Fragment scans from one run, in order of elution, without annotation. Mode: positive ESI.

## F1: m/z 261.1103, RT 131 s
242.0823/100, 104.0488/58, 251.0914/55, 126.0991/50, 157.1407/50, 156.1380/49, 175.1458/45, 212.7782/40, 157.0298/38, 222.1599/38

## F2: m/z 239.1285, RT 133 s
163.0737/100, 239.1251/70, 117.0916/34, 181.0851/31, 179.1175/22, 99.0457/20, 100.9963/19, 105.0334/19, 228.1081/19, 235.0546/19

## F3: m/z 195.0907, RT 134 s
195.0889/100, 138.0665/22, 179.0656/14, 110.0375/9, 142.0930/9, 151.0432/9, 182.8056/9, 111.0199/9, 111.0849/9, 180.0446/9

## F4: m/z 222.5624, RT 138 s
183.0631/100, 211.0527/64, 131.0382/58, 87.0501/54, 187.1293/52, 119.0212/51, 185.0858/50, 214.0767/48, 188.0224/47, 110.0397/45

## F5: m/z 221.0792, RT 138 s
221.0816/100, 211.0552/74, 175.0590/54, 180.0661/41, 183.0477/38, 202.0490/38, 105.0361/36, 136.1116/35, 162.0900/34, 213.0887/34

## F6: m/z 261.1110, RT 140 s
261.1141/100, 95.0484/20, 123.0808/20, 243.1521/20, 166.1294/18, 210.0666/17, 233.0745/16, 259.0620/16, 101.0643/16, 185.0780/16

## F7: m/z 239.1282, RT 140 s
163.0741/100, 105.0354/63, 151.1120/37, 173.0942/36, 207.0833/36, 105.0748/35, 235.0363/33, 125.0964/33, 151.1536/33, 175.0642/31

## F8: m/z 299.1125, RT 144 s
268.0696/100, 259.0638/45, 277.0758/18, 185.0845/15, 211.0553/12, 280.0351/11, 209.0799/9, 283.1713/9, 223.0611/9, 219.0166/8

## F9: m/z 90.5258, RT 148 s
88.0226/100, 76.5174/69, 79.0139/64, 88.1555/23

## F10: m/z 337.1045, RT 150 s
337.1059/100, 321.1766/15, 168.0027/13, 120.0820/12, 111.0870/11, 151.0412/11, 207.9769/11, 271.1174/11, 295.0872/11, 259.0730/11

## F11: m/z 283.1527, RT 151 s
283.1505/100, 267.1564/15, 165.0925/12, 179.1042/11, 207.1004/11, 267.0538/11, 209.1093/9, 261.0672/9, 168.0909/9, 95.0891/8

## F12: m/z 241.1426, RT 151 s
241.1424/100, 126.0539/28, 225.1501/28, 207.1397/28, 149.0963/24, 197.1280/23, 223.1367/23, 99.0447/22, 125.0600/20, 222.1154/20

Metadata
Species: Homo sapiens
Mass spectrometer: maXis (Bruker Daltonics maXis series)
Study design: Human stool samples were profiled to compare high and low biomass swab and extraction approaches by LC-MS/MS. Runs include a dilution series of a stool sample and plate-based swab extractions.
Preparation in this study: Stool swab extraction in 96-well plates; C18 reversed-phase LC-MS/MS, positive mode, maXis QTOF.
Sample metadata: material: human stool
Dataset: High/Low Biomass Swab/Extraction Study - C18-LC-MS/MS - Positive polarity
